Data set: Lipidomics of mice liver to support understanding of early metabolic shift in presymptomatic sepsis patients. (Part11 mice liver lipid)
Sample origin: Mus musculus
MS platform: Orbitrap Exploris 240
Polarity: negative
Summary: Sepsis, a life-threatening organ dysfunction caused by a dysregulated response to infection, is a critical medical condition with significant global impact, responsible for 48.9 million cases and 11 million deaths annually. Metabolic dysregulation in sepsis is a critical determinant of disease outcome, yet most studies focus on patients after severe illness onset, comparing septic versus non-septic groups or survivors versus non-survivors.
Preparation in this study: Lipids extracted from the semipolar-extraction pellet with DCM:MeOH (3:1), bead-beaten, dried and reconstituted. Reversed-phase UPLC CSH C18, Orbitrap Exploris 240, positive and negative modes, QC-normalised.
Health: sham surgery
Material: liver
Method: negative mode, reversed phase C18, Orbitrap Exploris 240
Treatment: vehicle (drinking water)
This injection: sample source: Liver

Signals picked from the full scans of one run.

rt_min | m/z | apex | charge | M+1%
3.01 | 935.357 | 5.9e5 | 1 | 76
3.01 | 473.270 | 4.9e5 | 1 | 27
3.01 | 631.078 | 4.8e5 | 1 | 57
3.01 | 482.166 | 4.7e5 | 1 | 25
3.01 | 445.275 | 2.1e5 | - | -
3.01 | 294.885 | 1.8e5 | - | -
3.01 | 520.140 | 1.6e5 | - | -
3.01 | 518.143 | 1.6e5 | - | -
3.01 | 492.194 | 1.5e5 | - | -
3.02 | 505.051 | 4.4e5 | 1 | 46
3.02 | 467.190 | 2.8e5 | 1 | 22
3.02 | 954.281 | 1.9e5 | 1 | 79
3.02 | 791.124 | 1.8e5 | 1 | 63
3.02 | 710.096 | 1.6e5 | - | -
3.03 | 641.107 | 7.2e5 | 1 | 52
3.03 | 355.158 | 5.2e5 | 1 | 26
3.03 | 384.161 | 4.6e5 | 1 | 22
3.03 | 373.045 | 4.0e5 | 1 | 32
3.03 | 416.074 | 3.3e5 | 1 | 24
3.03 | 374.132 | 2.8e5 | 1 | 28
3.03 | 299.026 | 2.2e5 | - | -
3.03 | 431.032 | 1.8e5 | - | -
3.07 | 299.002 | 2.5e5 | - | -
3.07 | 757.025 | 1.8e5 | 1 | 53
3.08 | 785.089 | 2.4e5 | 1 | 67
3.08 | 341.049 | 2.4e5 | - | -
3.08 | 219.845 | 2.0e5 | - | -
3.09 | 210.950 | 8.2e5 | - | -
3.09 | 651.102 | 7.5e5 | 1 | 52
3.09 | 861.086 | 2.6e5 | 1 | 63
3.10 | 709.095 | 2.9e5 | 1 | 64
3.10 | 522.136 | 2.4e5 | - | -
3.10 | 859.111 | 2.1e5 | 1 | 82
3.10 | 632.079 | 2.0e5 | - | -
3.10 | 781.094 | 1.5e5 | 1 | 69
3.10 | 991.418 | 1.4e5 | 1 | 70
3.11 | 655.068 | 1.1e6 | 1 | 62
3.11 | 483.169 | 3.2e5 | - | -
3.11 | 521.142 | 1.6e5 | - | -
3.11 | 299.043 | 1.6e5 | - | -
3.12 | 297.047 | 1.2e6 | - | -
3.12 | 224.027 | 3.5e5 | - | -
3.12 | 387.097 | 3.2e5 | - | -
3.12 | 240.058 | 3.1e5 | - | -
3.12 | 225.025 | 2.6e5 | - | -
3.12 | 298.047 | 2.4e5 | - | -
3.12 | 717.105 | 2.1e5 | 1 | 55
3.12 | 241.056 | 1.8e5 | - | -
3.12 | 701.074 | 1.8e5 | 1 | 60
3.14 | 421.226 | 7.3e5 | 1 | 18
3.14 | 393.278 | 6.0e5 | - | -
3.14 | 445.275 | 5.0e5 | 1 | 27
3.14 | 523.252 | 4.2e5 | 1 | 28
3.14 | 541.257 | 4.1e5 | - | -
3.14 | 297.153 | 2.9e5 | 1 | 23
3.14 | 603.228 | 2.2e5 | 1 | 28
3.14 | 632.181 | 2.0e5 | - | -
3.14 | 265.148 | 1.9e5 | - | -
3.14 | 395.274 | 1.5e5 | - | -
3.14 | 517.186 | 1.4e5 | - | -
3.14 | 293.179 | 1.4e5 | - | -
3.15 | 722.598 | 9.7e5 | - | -
3.15 | 325.184 | 6.8e5 | 1 | 19
3.15 | 311.169 | 6.1e5 | 1 | 21
3.15 | 457.226 | 5.3e5 | 1 | 32
3.15 | 808.572 | 3.9e5 | 1 | 44
3.15 | 381.173 | 3.4e5 | 1 | 32
3.15 | 375.042 | 3.4e5 | - | -
3.15 | 339.200 | 3.2e5 | 1 | 21
3.15 | 502.223 | 3.1e5 | 1 | 32
3.15 | 505.051 | 3.0e5 | - | -
3.15 | 310.931 | 3.0e5 | - | -
3.15 | 277.184 | 2.9e5 | 1 | 17
3.15 | 462.116 | 2.3e5 | - | -
3.15 | 291.200 | 2.2e5 | - | -
3.15 | 791.583 | 2.1e5 | - | -
3.15 | 519.186 | 1.9e5 | - | -
3.15 | 570.211 | 1.9e5 | - | -
3.15 | 859.459 | 1.9e5 | 1 | 58
3.15 | 739.567 | 1.9e5 | 1 | 48
3.15 | 377.273 | 1.7e5 | 1 | 26
3.15 | 403.306 | 1.7e5 | - | -
3.15 | 506.051 | 1.6e5 | - | -
3.15 | 677.139 | 1.6e5 | - | -
3.15 | 457.297 | 1.5e5 | 1 | 35
3.15 | 281.249 | 1.5e5 | - | -
3.15 | 249.978 | 1.5e5 | - | -
3.16 | 299.026 | 6.5e5 | - | -
3.16 | 371.066 | 6.0e5 | 1 | 35
3.16 | 731.065 | 2.3e5 | 1 | 74
3.17 | 482.166 | 1.3e6 | - | -
3.17 | 484.162 | 8.6e5 | 1 | 27
3.17 | 492.195 | 3.7e5 | - | -
3.17 | 597.078 | 3.0e5 | - | -
3.18 | 518.142 | 7.8e5 | 1 | 24
3.18 | 631.078 | 4.8e5 | 1 | 50
3.18 | 221.025 | 3.5e5 | 1 | 9
3.18 | 785.092 | 2.6e5 | 1 | 70
3.18 | 522.136 | 2.2e5 | 1 | 27
3.18 | 650.129 | 2.2e5 | - | -
3.18 | 505.172 | 1.8e5 | - | -
3.18 | 346.018 | 1.6e5 | - | -
3.19 | 709.096 | 5.8e5 | 1 | 57
3.19 | 493.242 | 5.5e5 | 1 | 24
3.19 | 645.131 | 2.6e5 | - | -
3.19 | 754.076 | 2.1e5 | - | -
3.20 | 757.075 | 1.0e6 | 1 | 58
3.20 | 711.070 | 4.1e5 | - | -
3.20 | 299.002 | 3.1e5 | - | -
3.20 | 746.045 | 2.8e5 | - | -
3.20 | 219.845 | 1.7e5 | - | -
3.20 | 729.081 | 1.5e5 | - | -
3.21 | 637.143 | 3.0e5 | - | -
3.21 | 713.068 | 2.2e5 | - | -
3.22 | 710.049 | 6.5e5 | - | -
3.22 | 676.029 | 6.3e5 | 1 | 39
3.22 | 684.061 | 5.7e5 | - | -
3.22 | 686.059 | 3.4e5 | - | -
3.23 | 700.020 | 1.0e6 | 1 | 63
3.23 | 674.129 | 8.2e5 | 1 | 64
3.23 | 699.107 | 5.2e5 | 1 | 55
3.23 | 697.109 | 2.8e5 | 1 | 65
3.23 | 593.123 | 2.8e5 | - | -
3.24 | 567.088 | 1.0e6 | 1 | 50
3.24 | 463.095 | 9.0e5 | 1 | 28
3.24 | 374.045 | 6.2e5 | - | -
3.24 | 1225.271 | 3.7e5 | - | -
3.24 | 606.140 | 2.9e5 | - | -
3.24 | 589.070 | 2.6e5 | - | -
3.24 | 697.974 | 1.5e5 | - | -
3.25 | 491.090 | 1.2e6 | 1 | 51
3.25 | 607.137 | 1.2e6 | - | -
3.25 | 203.087 | 9.5e5 | - | -
3.25 | 608.137 | 7.7e5 | 1 | 63
3.25 | 701.085 | 6.3e5 | 1 | 49
3.25 | 201.071 | 6.1e5 | - | -
3.25 | 664.082 | 5.4e5 | - | -
3.25 | 625.031 | 5.1e5 | 1 | 44
3.25 | 203.074 | 5.0e5 | - | -
3.25 | 719.091 | 4.6e5 | 1 | 41
3.25 | 665.083 | 4.0e5 | 1 | 68
3.25 | 513.072 | 4.0e5 | - | -
3.25 | 627.103 | 2.9e5 | - | -
3.25 | 679.024 | 2.8e5 | 1 | 62
3.25 | 658.004 | 2.7e5 | - | -
3.25 | 730.039 | 2.4e5 | - | -
3.25 | 696.020 | 2.4e5 | - | -
3.25 | 1201.189 | 2.3e5 | - | -
3.25 | 861.338 | 2.3e5 | - | -
3.25 | 709.019 | 1.9e5 | - | -
3.27 | 598.130 | 1.1e6 | 1 | 63
3.27 | 623.109 | 9.0e5 | 1 | 52
3.27 | 1124.189 | 8.7e5 | 1 | 80
3.27 | 683.005 | 7.9e5 | 1 | 36
3.27 | 693.035 | 5.9e5 | 1 | 55
3.27 | 618.058 | 4.2e5 | 1 | 63
3.27 | 668.033 | 3.8e5 | - | -
3.27 | 720.011 | 3.7e5 | - | -
3.27 | 669.033 | 3.1e5 | - | -
3.27 | 722.008 | 3.0e5 | - | -
3.27 | 227.495 | 2.8e5 | - | -
3.27 | 721.011 | 2.8e5 | - | -
3.27 | 695.110 | 2.4e5 | 1 | 71
3.27 | 749.044 | 1.8e5 | - | -
3.27 | 463.113 | 1.8e5 | - | -
3.27 | 430.860 | 1.5e5 | - | -
3.28 | 595.101 | 3.9e5 | 1 | 62
3.28 | 829.134 | 2.9e5 | - | -
3.29 | 745.117 | 4.0e5 | 1 | 55
3.29 | 738.015 | 2.5e5 | - | -
3.29 | 655.067 | 1.7e5 | - | -
3.30 | 746.045 | 3.1e5 | 1 | 49
3.30 | 861.086 | 2.6e5 | 1 | 59
3.30 | 729.120 | 2.1e5 | 1 | 26
3.30 | 712.071 | 1.4e5 | - | -
3.31 | 736.016 | 5.4e5 | - | -
3.32 | 299.002 | 3.0e5 | - | -
3.32 | 221.842 | 1.7e5 | - | -
3.33 | 697.108 | 3.3e5 | 1 | 56
3.33 | 757.075 | 2.7e5 | 1 | 50
3.33 | 731.066 | 2.1e5 | 1 | 69
3.34 | 681.078 | 6.9e5 | 1 | 53
3.34 | 787.066 | 2.9e5 | 1 | 59
3.34 | 717.104 | 2.9e5 | 1 | 63
3.34 | 785.090 | 2.4e5 | 1 | 72
3.34 | 671.098 | 1.6e5 | 1 | 69
3.38 | 205.840 | 1.5e5 | - | -
3.42 | 630.007 | 2.3e5 | 1 | 50
3.42 | 640.036 | 2.0e5 | 1 | 54
3.43 | 744.048 | 7.1e5 | 1 | 53
3.43 | 734.019 | 5.7e5 | 1 | 70
3.43 | 754.076 | 2.8e5 | 1 | 57
3.43 | 775.105 | 1.6e5 | 1 | 55
3.44 | 202.079 | 1.2e6 | 1 | 12
3.44 | 645.130 | 5.3e5 | 1 | 61
3.44 | 297.047 | 4.1e5 | 1 | 22
3.44 | 373.045 | 4.1e5 | 1 | 25
3.44 | 593.120 | 3.1e5 | - | -
3.44 | 777.082 | 1.6e5 | - | -
3.45 | 567.088 | 1.4e6 | 1 | 48
